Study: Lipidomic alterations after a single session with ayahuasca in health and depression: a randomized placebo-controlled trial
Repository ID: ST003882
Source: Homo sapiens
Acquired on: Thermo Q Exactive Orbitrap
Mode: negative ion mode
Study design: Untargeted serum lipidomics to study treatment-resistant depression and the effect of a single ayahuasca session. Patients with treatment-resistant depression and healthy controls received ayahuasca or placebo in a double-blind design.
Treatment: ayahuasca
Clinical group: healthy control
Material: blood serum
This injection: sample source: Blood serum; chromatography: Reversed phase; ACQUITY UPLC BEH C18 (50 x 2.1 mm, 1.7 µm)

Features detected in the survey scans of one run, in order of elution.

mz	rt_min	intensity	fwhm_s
463.328	8.40	1.4e5	26
299.186	8.40	1.2e5	7
140.973	8.40	9.4e4	5
465.033	8.42	2.9e5	5
431.228	8.42	1.5e5	11
276.943	8.42	1.3e5	15
407.265	8.43	2.7e5	60
199.098	8.43	2.1e5	32
302.999	8.43	1.9e5	4
255.949	8.43	1.6e5	9
621.262	8.43	1.6e5	6
127.040	8.43	1.4e5	59
621.299	8.43	1.3e5	7
224.023	8.43	1.2e5	5
312.299	8.43	1.0e5	6
375.294	8.44	4.2e5	39
521.277	8.44	2.7e5	34
859.532	8.44	1.8e5	4
183.033	8.44	1.5e5	13
442.979	8.44	1.4e5	14
141.092	8.44	1.3e5	23
337.236	8.45	3.9e5	47
563.235	8.45	2.8e5	5
101.061	8.45	2.8e5	45
285.271	8.45	2.1e5	69
328.959	8.45	1.1e5	10
202.997	8.45	1.0e5	6
507.244	8.46	2.5e5	4
202.030	8.46	2.4e5	12
299.150	8.46	1.8e5	7
793.568	8.46	1.8e5	12
593.515	8.46	1.7e5	12
466.433	8.46	1.6e5	9
551.343	8.46	1.6e5	13
259.119	8.46	1.5e5	9
165.041	8.46	1.2e5	3
173.045	8.46	1.0e5	4
840.576	8.48	2.2e5	27
255.124	8.48	1.7e5	12
174.992	8.48	1.5e5	36
227.129	8.48	1.1e5	4
364.986	8.48	1.1e5	8
846.619	8.49	2.4e5	21
660.554	8.49	1.9e5	24
314.980	8.49	1.9e5	17
187.134	8.49	1.3e5	6
331.176	8.49	1.0e5	8
447.298	8.49	9.8e4	4
509.359	8.50	2.1e5	8
466.042	8.50	1.7e5	9
203.983	8.50	1.4e5	5
495.318	8.50	1.4e5	10
465.234	8.50	1.3e5	5
217.108	8.50	1.1e5	10
375.166	8.50	1.1e5	9
217.013	8.51	3.0e5	10
586.334	8.51	1.9e5	17
271.228	8.51	1.7e5	27
300.081	8.51	1.5e5	4
517.280	8.51	1.5e5	9
283.155	8.51	1.4e5	8
535.471	8.51	1.1e5	8
385.188	8.51	1.1e5	5
162.020	8.52	1.8e5	25
227.165	8.52	1.7e5	19
216.917	8.52	1.6e5	34
415.233	8.52	1.5e5	9
173.118	8.52	1.1e5	17
141.011	8.53	3.2e5	27
203.029	8.53	1.8e5	43
465.371	8.53	1.7e5	8
194.989	8.53	1.4e5	15
487.209	8.53	1.4e5	6
319.034	8.53	1.3e5	4
659.550	8.55	4.0e5	22
647.511	8.55	2.1e5	24
157.051	8.55	1.7e5	15
592.321	8.55	1.5e5	6
377.003	8.55	1.2e5	4
285.207	8.55	1.2e5	7
287.912	8.55	1.0e5	4
336.953	8.55	9.9e4	8
200.945	8.55	8.8e4	4
621.208	8.56	2.1e5	39
565.267	8.56	1.3e5	8
517.302	8.56	1.2e5	7
217.090	8.56	1.2e5	7
411.348	8.57	2.3e5	9
447.334	8.57	1.6e5	10
664.321	8.57	1.5e5	12
127.040	8.57	1.5e5	23
549.294	8.57	1.3e5	8
401.219	8.58	2.2e5	10
689.364	8.58	1.4e5	7
417.341	8.60	2.8e5	44
187.098	8.60	2.1e5	11
366.270	8.60	2.0e5	9
698.329	8.60	1.5e5	10
299.187	8.60	1.0e5	6
461.240	8.61	1.9e5	9
173.082	8.61	1.4e5	13
475.254	8.61	1.2e5	8
437.025	8.62	2.0e5	44
446.261	8.62	2.0e5	17
357.192	8.62	1.6e5	3
276.943	8.62	1.0e5	6
171.066	8.62	9.3e4	7
563.275	8.63	3.0e5	25
209.004	8.63	1.6e5	11
499.270	8.63	1.4e5	10
603.306	8.63	1.4e5	9
283.192	8.63	1.4e5	7
248.080	8.63	1.3e5	3
378.059	8.63	1.3e5	11
836.538	8.65	2.9e5	6
853.536	8.65	1.7e5	15
509.334	8.65	1.5e5	11
229.144	8.65	1.4e5	7
390.914	8.65	1.3e5	12
423.384	8.66	3.7e5	16
141.011	8.66	3.3e5	15
776.615	8.66	1.9e5	13
407.294	8.66	1.7e5	12
586.335	8.66	1.5e5	4
358.946	8.66	1.4e5	24
159.976	8.66	1.3e5	9
225.150	8.66	9.0e4	7
454.292	8.67	4.3e5	30
421.309	8.67	3.6e5	4
909.550	8.67	3.1e5	6
543.321	8.67	1.9e5	25
140.972	8.67	1.7e5	120
149.009	8.67	1.5e5	4
291.008	8.67	1.3e5	9
313.238	8.67	1.1e5	6
229.108	8.67	1.1e5	4
200.174	8.68	1.8e5	12
387.203	8.68	1.6e5	21
141.022	8.69	3.5e5	21
793.567	8.69	2.3e5	23
537.488	8.69	1.8e5	7
241.145	8.69	1.5e5	7
691.339	8.69	1.5e5	15
341.196	8.69	1.2e5	6
293.891	8.69	1.1e5	4
199.134	8.70	2.5e5	56
621.261	8.70	2.1e5	16
377.003	8.70	1.4e5	9
330.893	8.70	1.4e5	12
300.263	8.70	1.2e5	12
171.020	8.70	1.1e5	10
199.046	8.72	2.2e5	48
485.213	8.72	2.1e5	9
698.330	8.72	1.9e5	9
396.983	8.72	1.9e5	39
327.254	8.72	1.4e5	7
839.574	8.72	1.3e5	6
225.113	8.72	1.2e5	7
531.285	8.73	4.6e5	26
297.280	8.73	3.1e5	15
116.328	8.73	2.8e5	58
525.330	8.73	2.6e5	12
172.142	8.73	2.1e5	20
211.134	8.73	2.0e5	101
216.917	8.73	1.9e5	23
224.993	8.73	1.8e5	10
593.515	8.73	1.8e5	4
561.325	8.73	1.7e5	8
116.579	8.73	1.7e5	61
393.171	8.73	1.4e5	18
301.166	8.73	1.3e5	7
389.182	8.73	1.3e5	17
443.228	8.73	1.3e5	5
356.965	8.73	1.3e5	4
509.358	8.74	4.3e5	12
325.311	8.74	3.6e5	30
515.281	8.74	3.5e5	6
299.150	8.74	2.1e5	18
479.306	8.74	2.0e5	18
495.318	8.74	1.8e5	9
239.129	8.74	1.7e5	32
327.145	8.74	1.5e5	6
595.276	8.75	3.8e5	16
542.300	8.75	2.8e5	72
242.176	8.75	2.6e5	37
375.166	8.75	1.6e5	11
255.124	8.75	1.5e5	5
766.289	8.75	1.5e5	5
509.316	8.75	1.4e5	7
448.997	8.75	1.2e5	6
465.568	8.77	3.5e5	19
525.309	8.77	2.6e5	61
517.302	8.77	2.1e5	9
371.170	8.77	1.5e5	17
227.129	8.77	1.5e5	14
475.254	8.77	1.5e5	4
329.160	8.77	1.4e5	18
588.307	8.77	1.4e5	13
116.080	8.77	1.3e5	30
116.929	8.77	1.3e5	4
116.453	8.77	1.3e5	43
257.240	8.77	1.1e5	9
217.013	8.78	3.6e5	20
846.620	8.78	1.8e5	12
967.553	8.78	1.7e5	4
913.557	8.78	1.5e5	14
200.945	8.78	1.5e5	9
141.054	8.78	1.1e5	5
487.290	8.80	3.2e5	62
248.080	8.80	1.5e5	11
553.242	8.80	1.4e5	5
466.048	8.80	1.2e5	6
320.997	8.80	1.1e5	8
137.027	8.81	4.3e5	27
495.337	8.81	4.0e5	58
465.032	8.81	3.2e5	6
911.566	8.81	2.0e5	5
126.905	8.81	1.9e5	52
291.008	8.81	1.4e5	18
419.229	8.81	1.4e5	9
387.330	8.81	1.4e5	17
580.339	8.83	2.7e5	5
625.287	8.83	2.1e5	23
284.030	8.83	2.1e5	18
717.462	8.83	1.8e5	37
331.177	8.83	1.8e5	14
401.219	8.83	1.7e5	9
157.050	8.83	1.5e5	9
270.252	8.83	1.4e5	10
697.327	8.84	4.5e5	29
141.011	8.84	3.2e5	13
463.293	8.84	2.5e5	35
621.208	8.84	1.9e5	12
532.287	8.84	1.8e5	19
217.108	8.84	1.6e5	16
563.281	8.84	1.6e5	8
155.108	8.84	1.5e5	22
494.899	8.84	1.5e5	8
215.129	8.84	1.4e5	82
112.002	8.84	1.4e5	8
168.020	8.84	1.3e5	13
245.997	8.84	1.1e5	6
313.165	8.85	2.1e5	38
605.250	8.85	1.8e5	5
243.160	8.85	1.7e5	26
509.334	8.85	1.6e5	7
159.976	8.85	1.3e5	7
425.365	8.85	1.2e5	6
519.349	8.86	2.7e5	8
466.265	8.86	2.2e5	12
549.296	8.86	2.1e5	17
581.515	8.86	1.8e5	13
327.254	8.86	1.5e5	5
361.187	8.86	1.4e5	5
629.301	8.86	1.3e5	6
269.013	8.86	1.1e5	5
403.196	8.86	1.1e5	6
548.298	8.87	2.5e5	8
141.062	8.87	1.8e5	64
329.161	8.87	1.7e5	21
285.207	8.87	1.6e5	17
202.997	8.87	1.5e5	12
465.411	8.87	1.5e5	5
345.156	8.87	1.4e5	12
113.061	8.87	1.3e5	4
629.339	8.89	1.8e5	15
364.985	8.89	1.6e5	8
387.203	8.89	1.5e5	11
178.095	8.89	1.4e5	10
377.004	8.89	1.3e5	5
369.301	8.90	2.1e5	32
171.066	8.90	1.1e5	4
565.267	8.91	2.1e5	8
140.973	8.91	1.5e5	13
465.039	8.92	4.5e5	4
141.023	8.92	3.9e5	27
466.337	8.92	3.0e5	4
637.306	8.92	2.3e5	14
298.157	8.92	2.0e5	13
643.356	8.92	1.5e5	7
200.945	8.92	1.4e5	9
415.198	8.92	1.3e5	6
378.059	8.92	1.2e5	9
217.013	8.93	4.1e5	23
676.292	8.93	2.7e5	51
684.597	8.93	2.1e5	7
209.969	8.93	1.9e5	18
567.224	8.93	1.7e5	14
503.286	8.93	1.3e5	9
116.453	8.93	1.3e5	27
229.044	8.93	1.1e5	5
766.287	8.95	2.3e5	7
853.534	8.95	1.6e5	7
100.934	8.95	1.3e5	7
280.236	8.95	1.1e5	6
671.296	8.96	2.8e5	23
331.140	8.96	2.4e5	25
621.262	8.96	2.0e5	21
408.286	8.96	2.0e5	4
343.176	8.96	1.4e5	4
465.568	8.97	4.2e5	10
465.032	8.97	3.7e5	16
319.034	8.97	2.0e5	22
466.265	8.97	1.9e5	4
280.974	8.97	1.9e5	9
411.348	8.97	1.7e5	29
495.318	8.97	1.7e5	4
203.983	8.97	1.6e5	14
245.103	8.97	1.5e5	11
517.301	8.97	1.4e5	9
545.284	8.98	3.8e5	32
228.045	8.98	2.6e5	57
176.981	8.98	2.0e5	19
217.088	8.98	1.8e5	67
168.020	8.98	1.6e5	12
125.043	8.98	1.3e5	10
314.915	8.98	1.2e5	4
241.181	8.98	1.1e5	6
465.575	8.99	4.6e5	18
327.181	8.99	2.0e5	67
314.980	8.99	1.8e5	26
141.061	8.99	1.7e5	69
375.203	8.99	1.5e5	12
159.102	8.99	1.4e5	6
563.276	9.01	2.7e5	20
437.025	9.01	2.1e5	24
283.192	9.01	1.4e5	19
257.239	9.01	1.2e5	11
123.902	9.01	1.2e5	9
793.569	9.02	2.1e5	7
157.051	9.02	1.7e5	61
173.118	9.02	1.2e5	12
480.325	9.03	4.0e5	67
544.231	9.03	3.1e5	18
146.025	9.03	2.4e5	29
508.481	9.03	2.3e5	22
522.238	9.03	2.1e5	12
463.328	9.03	2.1e5	33
180.067	9.03	1.9e5	51
361.012	9.03	1.6e5	11
301.011	9.03	1.6e5	24
466.433	9.03	1.5e5	5
303.145	9.03	1.2e5	8
141.011	9.04	3.2e5	15
301.166	9.04	1.9e5	20
449.099	9.04	1.8e5	30
201.077	9.04	1.6e5	40
336.964	9.04	1.5e5	17
259.155	9.04	1.5e5	23
137.027	9.05	4.0e5	9
465.048	9.05	3.0e5	18
248.080	9.05	2.6e5	9
647.511	9.05	1.8e5	32
731.477	9.05	1.8e5	45
370.869	9.05	1.8e5	13
356.965	9.05	1.8e5	4
377.003	9.05	1.8e5	11
196.994	9.05	1.7e5	15
271.191	9.05	1.6e5	7
270.252	9.05	1.4e5	5
794.569	9.05	1.3e5	10
269.014	9.05	1.1e5	4
225.113	9.05	1.1e5	10
390.914	9.05	1.1e5	6
465.234	9.07	2.2e5	9
257.103	9.07	1.7e5	25
224.993	9.07	1.6e5	7
327.254	9.07	1.4e5	23
693.247	9.08	4.5e5	17
547.296	9.08	4.3e5	13
304.964	9.08	3.3e5	10
367.358	9.08	3.1e5	27
484.265	9.08	3.0e5	38
691.560	9.08	3.0e5	7
625.287	9.08	2.5e5	6
271.119	9.08	2.4e5	15
801.262	9.08	2.3e5	8
407.293	9.08	2.3e5	21
681.302	9.08	2.1e5	5
116.204	9.08	1.9e5	60
597.218	9.08	1.8e5	28
577.521	9.08	1.7e5	5
112.982	9.08	1.7e5	13
617.270	9.08	1.5e5	8
741.297	9.08	1.5e5	19
159.976	9.08	1.3e5	12
693.301	9.09	2.2e5	37
300.263	9.09	2.0e5	38
479.306	9.09	1.8e5	9
643.356	9.09	1.8e5	6
431.228	9.09	1.5e5	5
698.329	9.10	2.7e5	20
318.995	9.10	2.2e5	35
203.983	9.10	1.4e5	7
279.039	9.10	1.3e5	14
582.377	9.11	4.7e5	12
217.014	9.11	4.3e5	19
466.577	9.11	1.9e5	65
271.228	9.11	1.7e5	48
131.071	9.11	1.1e5	14
